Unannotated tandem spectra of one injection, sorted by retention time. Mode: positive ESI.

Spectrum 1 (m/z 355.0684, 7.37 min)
(286.008,68)
(285.008,23)
(269.977,13)
(107.966,6)
(92.056,16)
(91.057,100)
(74.050,8)
(74.046,11)
(73.046,68)
(72.080,6)

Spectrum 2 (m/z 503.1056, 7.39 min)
(415.034,16)
(359.026,13)
(344.974,30)
(299.060,100)
(281.050,11)
(239.094,16)
(167.055,65)
(149.044,28)
(91.057,31)
(73.046,25)

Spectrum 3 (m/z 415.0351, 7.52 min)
(415.035,22)
(344.975,100)
(331.215,7)
(326.965,10)
(313.203,10)
(91.056,92)
(73.046,69)
(61.010,4)

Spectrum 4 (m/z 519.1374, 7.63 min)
(415.036,10)
(359.028,9)
(344.975,23)
(299.060,100)
(281.050,11)
(239.093,10)
(167.054,42)
(149.044,23)
(91.056,23)
(73.046,19)

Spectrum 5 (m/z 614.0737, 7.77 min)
(614.073,60)
(536.768,4)
(471.037,24)
(453.026,100)
(435.015,8)
(409.036,12)
(365.046,6)
(309.990,9)
(291.980,12)
(175.033,4)

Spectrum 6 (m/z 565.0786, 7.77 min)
(565.077,42)
(471.036,19)
(453.026,100)
(435.017,14)
(422.042,18)
(409.037,11)
(365.048,7)
(309.991,13)
(291.979,13)
(175.033,9)

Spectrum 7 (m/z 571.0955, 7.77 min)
(571.095,17)
(459.040,6)
(437.062,9)
(419.051,100)
(393.072,13)
(375.061,6)
(276.014,43)
(258.004,80)
(224.028,22)
(175.033,15)

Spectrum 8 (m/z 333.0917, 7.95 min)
(289.102,6)
(279.118,57)
(275.109,14)
(261.107,54)
(243.097,14)
(238.091,19)
(237.107,10)
(220.081,100)
(219.097,31)
(202.070,31)

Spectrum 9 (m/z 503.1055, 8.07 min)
(415.035,15)
(359.027,13)
(344.975,28)
(299.061,100)
(281.051,11)
(239.094,15)
(167.055,64)
(149.044,34)
(91.057,28)
(73.046,26)

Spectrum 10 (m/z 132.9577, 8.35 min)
(123.013,15)
(119.018,18)
(105.069,10)
(105.002,100)
(104.907,9)
(91.023,5)
(86.992,76)
(72.936,5)
(68.982,47)
(56.942,8)

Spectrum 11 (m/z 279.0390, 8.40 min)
(271.087,100)
(266.998,25)
(253.077,67)
(235.066,7)
(193.071,5)
(91.057,15)
(86.963,5)
(86.955,7)
(84.959,32)
(73.046,14)

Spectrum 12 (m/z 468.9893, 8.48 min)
(454.973,18)
(436.961,6)
(393.025,33)
(375.017,51)
(365.924,8)
(357.004,8)
(295.059,7)
(284.970,58)
(266.960,100)
(248.949,12)

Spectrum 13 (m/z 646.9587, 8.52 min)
(233.987,45)
(232.984,100)
(154.031,6)
(153.028,17)

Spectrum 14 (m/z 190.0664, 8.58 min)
(163.027,23)
(161.064,100)
(139.051,76)
(126.043,51)
(119.001,15)
(113.035,18)
(104.030,17)
(100.990,12)
(91.022,13)
(56.964,38)

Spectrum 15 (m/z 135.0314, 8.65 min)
(107.000,8)
(102.969,14)
(88.990,10)
(84.959,100)
(70.980,13)
(56.964,47)

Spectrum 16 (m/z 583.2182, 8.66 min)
(409.190,100)
(408.191,34)
(407.187,38)
(365.146,5)
(351.188,10)
(350.185,5)
(349.180,7)
(251.079,6)
(107.966,12)

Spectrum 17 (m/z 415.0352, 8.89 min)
(415.035,23)
(344.975,100)
(331.214,6)
(326.966,7)
(313.203,14)
(91.056,88)
(73.046,69)

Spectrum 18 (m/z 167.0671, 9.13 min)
(124.050,5)
(104.947,5)
(102.969,12)
(88.990,4)
(84.959,100)
(79.054,4)
(70.980,5)
(56.964,16)

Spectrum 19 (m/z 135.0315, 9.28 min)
(107.000,9)
(102.969,13)
(88.990,11)
(84.959,100)
(79.053,4)
(70.980,17)
(56.964,51)

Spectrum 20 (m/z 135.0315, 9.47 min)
(107.000,9)
(102.969,14)
(88.990,12)
(84.959,100)
(70.980,19)
(56.964,56)

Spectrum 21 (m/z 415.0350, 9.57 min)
(415.035,22)
(344.975,100)
(331.214,6)
(326.966,8)
(313.203,18)
(107.966,6)
(91.056,97)
(73.046,67)

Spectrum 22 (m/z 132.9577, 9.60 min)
(123.013,15)
(119.018,18)
(105.069,6)
(105.002,100)
(104.907,8)
(91.023,5)
(86.992,78)
(68.982,50)
(56.942,7)

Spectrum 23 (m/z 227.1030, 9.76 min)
(227.103,100)
(207.053,35)
(205.090,77)
(183.077,49)
(163.027,43)
(161.064,55)
(139.051,30)
(119.001,17)
(100.990,19)
(56.965,21)

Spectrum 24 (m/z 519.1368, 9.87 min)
(415.035,10)
(344.975,25)
(299.060,100)
(283.029,12)
(281.050,11)
(239.093,11)
(167.054,46)
(149.044,24)
(91.056,24)
(73.046,21)

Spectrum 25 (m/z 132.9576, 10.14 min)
(123.013,15)
(119.018,18)
(105.069,6)
(105.002,100)
(104.907,8)
(101.008,4)
(91.023,6)
(86.992,78)
(68.982,48)
(56.942,7)

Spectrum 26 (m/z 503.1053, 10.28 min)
(415.034,16)
(359.027,12)
(344.975,31)
(299.060,100)
(281.050,10)
(239.093,16)
(167.055,67)
(149.044,31)
(91.057,34)
(73.046,28)

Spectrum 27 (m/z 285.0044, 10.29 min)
(275.042,8)
(267.977,48)
(238.999,6)
(225.967,100)
(211.988,4)
(197.972,6)
(158.083,7)
(145.051,6)
(143.072,23)
(117.057,34)

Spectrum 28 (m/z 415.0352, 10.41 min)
(415.034,18)
(344.975,100)
(331.213,11)
(326.965,8)
(313.203,19)
(295.193,4)
(107.966,8)
(91.056,88)
(73.046,69)

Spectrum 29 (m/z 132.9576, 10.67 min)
(123.013,14)
(119.018,17)
(105.069,6)
(105.002,100)
(104.907,9)
(91.023,5)
(86.992,77)
(68.982,47)
(56.942,7)

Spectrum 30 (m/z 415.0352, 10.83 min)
(415.035,21)
(344.975,100)
(331.213,10)
(326.967,8)
(313.204,20)
(222.109,13)
(221.106,6)
(107.966,7)
(91.056,90)
(73.046,65)

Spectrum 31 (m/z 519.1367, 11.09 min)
(415.035,10)
(344.975,29)
(299.060,100)
(281.051,11)
(239.094,9)
(199.020,10)
(167.054,44)
(149.044,17)
(91.056,25)
(73.046,22)

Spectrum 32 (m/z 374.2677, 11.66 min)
(374.267,100)
(361.025,8)
(360.027,22)
(356.255,9)
(325.986,6)
(107.966,5)
(92.056,4)
(91.056,26)
(80.947,4)
(73.046,16)

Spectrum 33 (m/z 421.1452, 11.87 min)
(404.140,10)
(246.147,4)
(246.117,100)
(245.114,42)
(107.966,5)

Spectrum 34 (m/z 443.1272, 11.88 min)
(443.125,8)
(341.235,15)
(281.111,13)
(267.095,100)
(221.002,10)
(178.992,8)
(159.002,10)
(148.981,10)
(118.970,17)
(104.991,24)

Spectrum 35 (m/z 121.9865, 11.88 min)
(107.971,18)
(95.048,5)
(94.064,9)
(79.053,5)
(67.054,4)
(59.940,17)
(57.934,100)
(56.964,7)

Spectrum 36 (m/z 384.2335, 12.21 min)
(279.094,17)
(253.078,100)
(221.106,21)
(210.036,5)
(158.116,9)

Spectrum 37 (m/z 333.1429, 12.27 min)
(315.133,31)
(216.101,43)
(215.117,43)
(205.096,44)
(191.080,100)
(188.070,32)
(174.090,67)
(148.075,36)
(136.075,39)
(85.028,96)

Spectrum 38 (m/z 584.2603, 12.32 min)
(584.258,30)
(300.144,41)
(299.138,100)
(298.129,23)
(286.128,29)
(285.122,94)
(267.112,35)
(253.132,22)
(227.117,18)
(225.101,27)

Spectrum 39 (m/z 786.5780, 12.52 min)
(187.080,10)
(186.077,43)
(185.076,44)
(184.072,100)
(124.999,10)
(87.099,7)
(86.096,20)
(60.080,5)

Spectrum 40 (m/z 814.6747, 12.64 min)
(186.077,12)
(185.076,18)
(184.072,100)
(124.999,9)
(86.096,18)
(60.080,4)

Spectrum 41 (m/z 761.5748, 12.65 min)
(186.077,24)
(185.076,33)
(184.072,100)
(124.999,7)
(86.096,13)

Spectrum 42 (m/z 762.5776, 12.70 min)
(187.080,11)
(186.077,44)
(185.076,42)
(184.072,100)
(124.999,8)
(87.099,6)
(86.096,17)
(60.080,4)

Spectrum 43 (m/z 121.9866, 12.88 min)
(107.971,19)
(59.940,5)
(57.934,100)

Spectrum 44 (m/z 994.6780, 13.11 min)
(186.077,17)
(185.076,29)
(184.073,100)
(124.999,6)
(86.096,11)

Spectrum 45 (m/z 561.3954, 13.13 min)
(561.397,100)
(543.395,6)
(313.276,5)
(184.072,9)
(152.070,11)
(124.918,4)
(112.892,3)
(104.106,11)
(86.095,8)

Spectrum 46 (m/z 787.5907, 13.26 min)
(186.077,24)
(185.076,34)
(184.072,100)
(124.999,8)
(86.096,15)

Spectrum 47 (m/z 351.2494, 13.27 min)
(351.249,100)
(337.204,18)
(319.193,14)
(132.958,2)
(69.069,2)

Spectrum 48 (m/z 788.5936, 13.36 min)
(187.080,8)
(186.077,32)
(185.076,34)
(184.072,100)
(124.999,7)
(87.099,5)
(86.096,19)

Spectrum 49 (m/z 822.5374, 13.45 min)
(185.075,10)
(184.072,100)
(162.955,39)
(124.999,9)
(86.096,40)
(71.072,7)

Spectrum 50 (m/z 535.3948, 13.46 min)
(535.395,26)
(339.249,100)
(283.187,12)

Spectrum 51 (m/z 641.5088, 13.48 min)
(422.795,35)
(341.301,52)
(262.254,36)
(184.072,90)
(104.106,100)
(95.072,34)
(86.096,35)
(81.070,45)

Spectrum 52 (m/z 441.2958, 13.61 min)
(441.297,100)
(315.153,7)
(298.254,5)
(116.070,8)
(95.085,6)
(83.084,5)
(81.069,6)
(71.085,4)
(57.069,11)
(55.054,7)

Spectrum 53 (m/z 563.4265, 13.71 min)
(563.423,55)
(520.287,5)
(478.326,5)
(357.250,7)
(345.207,13)
(339.249,100)
(281.172,5)
(247.165,10)
(234.097,5)
(104.107,6)

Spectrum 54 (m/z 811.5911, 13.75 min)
(186.077,20)
(185.076,29)
(184.072,100)
(124.999,11)
(87.099,4)
(86.096,19)
(60.080,5)

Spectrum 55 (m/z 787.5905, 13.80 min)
(186.077,25)
(185.076,34)
(184.072,100)
(124.999,9)
(87.099,5)
(86.096,17)

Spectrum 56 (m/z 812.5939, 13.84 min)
(187.080,5)
(186.077,29)
(185.076,32)
(184.072,100)
(124.999,8)
(87.099,4)
(86.096,23)
(60.080,4)

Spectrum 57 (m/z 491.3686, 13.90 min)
(491.368,100)
(265.127,3)
(244.795,3)
(239.161,10)
(211.130,20)
(182.002,2)
(110.859,2)

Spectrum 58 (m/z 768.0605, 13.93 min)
(185.076,15)
(184.072,100)
(124.999,8)
(86.096,15)

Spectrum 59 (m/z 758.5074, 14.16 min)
(184.072,100)
(146.981,16)
(124.999,9)
(86.096,20)

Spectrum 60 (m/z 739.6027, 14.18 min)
(399.295,9)
(397.836,4)
(381.296,100)
(381.241,5)
(361.277,4)
(187.079,7)
(186.076,19)
(185.075,14)
(184.072,31)
(86.095,5)

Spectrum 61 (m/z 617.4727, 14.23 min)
(339.249,18)
(184.072,100)
(124.999,4)
(86.096,9)

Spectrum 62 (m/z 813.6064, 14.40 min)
(186.077,18)
(185.076,26)
(184.072,100)
(146.981,4)
(124.999,9)
(86.096,22)
(60.080,4)

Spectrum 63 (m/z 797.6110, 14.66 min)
(186.077,22)
(185.076,35)
(184.072,100)
(124.999,11)
(87.099,5)
(86.096,29)

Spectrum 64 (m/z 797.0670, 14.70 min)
(186.077,11)
(185.076,24)
(184.072,100)
(124.999,9)
(86.096,16)

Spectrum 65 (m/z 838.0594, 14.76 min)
(186.077,19)
(185.076,29)
(184.072,100)
(124.999,10)
(87.099,5)
(86.096,18)
(60.080,4)

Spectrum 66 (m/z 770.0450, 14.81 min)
(185.076,12)
(184.072,100)
(124.999,7)
(86.096,13)

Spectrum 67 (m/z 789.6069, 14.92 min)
(186.077,23)
(185.076,32)
(184.072,100)
(124.999,8)
(87.099,5)
(86.096,16)

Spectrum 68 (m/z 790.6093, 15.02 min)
(187.080,10)
(186.077,35)
(185.076,40)
(184.072,100)
(146.981,7)
(124.999,9)
(87.099,7)
(86.096,21)

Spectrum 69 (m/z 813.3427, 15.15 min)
(186.077,13)
(185.076,26)
(184.072,100)
(124.999,9)
(86.096,16)

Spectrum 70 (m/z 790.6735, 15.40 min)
(187.080,7)
(186.077,37)
(185.076,42)
(184.072,100)
(124.999,9)
(87.099,7)
(86.096,18)
(60.080,5)

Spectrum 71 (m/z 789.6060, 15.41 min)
(186.077,19)
(185.076,30)
(184.072,100)
(124.999,9)
(86.096,16)

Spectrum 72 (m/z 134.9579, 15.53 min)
(107.000,21)
(104.947,4)
(88.990,44)
(84.959,4)
(79.053,5)
(75.945,6)
(70.980,90)
(58.942,14)
(57.934,7)
(56.964,100)

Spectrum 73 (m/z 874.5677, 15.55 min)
(184.072,100)
(162.955,20)
(124.999,9)
(86.096,36)
(71.072,7)

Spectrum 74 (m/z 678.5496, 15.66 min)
(187.080,5)
(186.077,39)
(185.076,44)
(184.072,100)
(124.999,7)
(87.099,5)
(86.096,13)

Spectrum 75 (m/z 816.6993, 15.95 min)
(185.076,14)
(184.072,100)
(124.999,8)
(86.096,14)

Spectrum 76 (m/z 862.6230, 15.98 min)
(282.278,7)
(264.267,57)
(252.267,6)
(184.072,100)
(124.999,9)
(86.096,17)

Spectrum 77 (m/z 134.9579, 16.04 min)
(107.000,22)
(104.947,4)
(88.990,42)
(79.054,4)
(75.945,5)
(70.980,91)
(58.942,14)
(57.934,5)
(56.964,100)

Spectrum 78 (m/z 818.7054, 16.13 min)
(186.077,19)
(185.076,28)
(184.072,100)
(146.981,9)
(124.999,8)
(86.096,23)
(71.085,4)
(57.069,5)

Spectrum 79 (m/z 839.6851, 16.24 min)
(656.624,7)
(186.077,19)
(185.076,29)
(184.072,100)
(146.981,11)
(124.999,11)
(87.099,7)
(86.096,32)
(71.072,6)

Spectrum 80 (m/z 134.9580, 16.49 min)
(107.000,21)
(88.990,41)
(79.054,4)
(76.952,4)
(75.945,4)
(70.980,91)
(58.942,13)
(57.934,5)
(56.964,100)

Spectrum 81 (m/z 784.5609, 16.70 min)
(187.080,8)
(186.077,31)
(185.076,32)
(184.072,100)
(146.981,7)
(124.999,9)
(87.099,5)
(86.096,19)
(60.080,5)

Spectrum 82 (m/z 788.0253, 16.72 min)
(186.077,5)
(185.076,13)
(184.072,100)
(124.999,10)
(86.096,24)

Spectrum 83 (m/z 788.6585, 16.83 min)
(186.077,13)
(185.076,20)
(184.072,100)
(124.999,9)
(86.096,19)

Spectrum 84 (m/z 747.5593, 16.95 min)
(623.494,4)
(186.077,25)
(185.076,35)
(184.072,100)
(146.981,21)
(124.999,6)
(87.099,4)
(86.096,14)
(60.080,5)

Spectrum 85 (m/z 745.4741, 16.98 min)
(185.076,14)
(184.072,100)
(146.981,15)
(124.999,7)
(86.096,11)

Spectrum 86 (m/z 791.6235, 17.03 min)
(186.077,19)
(185.076,28)
(184.072,100)
(124.999,9)
(86.096,18)

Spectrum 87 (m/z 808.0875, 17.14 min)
(748.561,6)
(625.571,8)
(624.568,18)
(504.344,6)
(185.076,13)
(184.072,100)
(146.981,22)
(124.999,14)
(86.096,56)
(71.072,9)

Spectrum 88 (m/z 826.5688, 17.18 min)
(184.072,100)
(162.955,17)
(124.999,7)
(86.096,27)
(71.072,4)

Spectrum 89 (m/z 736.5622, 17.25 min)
(187.080,9)
(186.077,56)
(185.075,50)
(184.072,100)
(146.980,4)
(127.003,6)
(124.999,14)
(104.106,4)
(87.099,8)
(86.096,29)

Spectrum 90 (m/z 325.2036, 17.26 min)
(325.203,7)
(311.188,100)
(293.178,35)
(56.964,19)

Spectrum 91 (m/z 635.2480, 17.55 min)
(487.211,9)
(473.195,100)
(455.187,13)
(337.203,14)
(319.193,5)
(228.977,16)
(210.966,10)
(172.951,7)
(154.940,6)

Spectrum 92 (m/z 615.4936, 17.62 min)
(615.493,100)
(253.229,6)
(223.760,7)
(157.872,6)
(104.106,6)
(95.085,8)
(86.096,7)
(80.948,10)
(71.085,6)

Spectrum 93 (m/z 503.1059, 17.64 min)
(415.034,14)
(359.026,16)
(344.975,31)
(299.060,100)
(264.267,14)
(239.093,17)
(167.055,71)
(149.044,33)
(91.057,34)
(73.046,29)

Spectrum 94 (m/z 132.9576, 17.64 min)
(123.013,14)
(119.018,22)
(105.002,100)
(104.907,9)
(101.007,6)
(91.023,5)
(86.992,79)
(70.064,6)
(68.981,50)
(56.942,7)

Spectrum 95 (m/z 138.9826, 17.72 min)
(125.038,54)
(111.022,100)
(97.007,32)
(93.012,14)
(78.996,15)
(74.973,7)
(74.930,45)
(60.986,9)
(60.957,10)
(56.964,11)

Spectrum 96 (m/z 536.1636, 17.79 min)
(415.036,13)
(344.976,12)
(300.062,9)
(299.060,100)
(281.050,11)
(167.054,34)
(149.044,19)
(107.966,14)
(91.056,10)
(73.046,9)

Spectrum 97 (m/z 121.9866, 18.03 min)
(107.971,17)
(94.064,8)
(71.951,7)
(59.940,8)
(57.934,100)
(56.964,10)

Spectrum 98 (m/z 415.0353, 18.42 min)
(415.035,24)
(344.975,100)
(331.214,20)
(326.965,6)
(313.203,36)
(295.193,8)
(91.056,89)
(73.046,64)

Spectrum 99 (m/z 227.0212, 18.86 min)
(227.020,100)
(211.009,16)
(210.990,29)
(209.010,19)
(84.959,23)
(81.069,15)
(69.069,24)
(57.069,21)
(56.964,17)
(55.054,30)

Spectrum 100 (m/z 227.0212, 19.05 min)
(227.020,100)
(210.990,25)
(209.011,16)
(95.084,18)
(84.959,24)
(83.085,19)
(69.069,24)
(57.069,23)
(56.964,26)
(55.054,27)

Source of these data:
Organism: Homo sapiens
Mass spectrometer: Orbitrap Fusion Lumos
Preparation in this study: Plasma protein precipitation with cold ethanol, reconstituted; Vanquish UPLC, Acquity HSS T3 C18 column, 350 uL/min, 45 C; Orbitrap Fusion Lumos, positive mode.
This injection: material: plasma (NIST RM 8231 suite); method: C18 HSS T3, positive mode; group: suite 2 material A; extract: cold ethanol protein precipitation
Study: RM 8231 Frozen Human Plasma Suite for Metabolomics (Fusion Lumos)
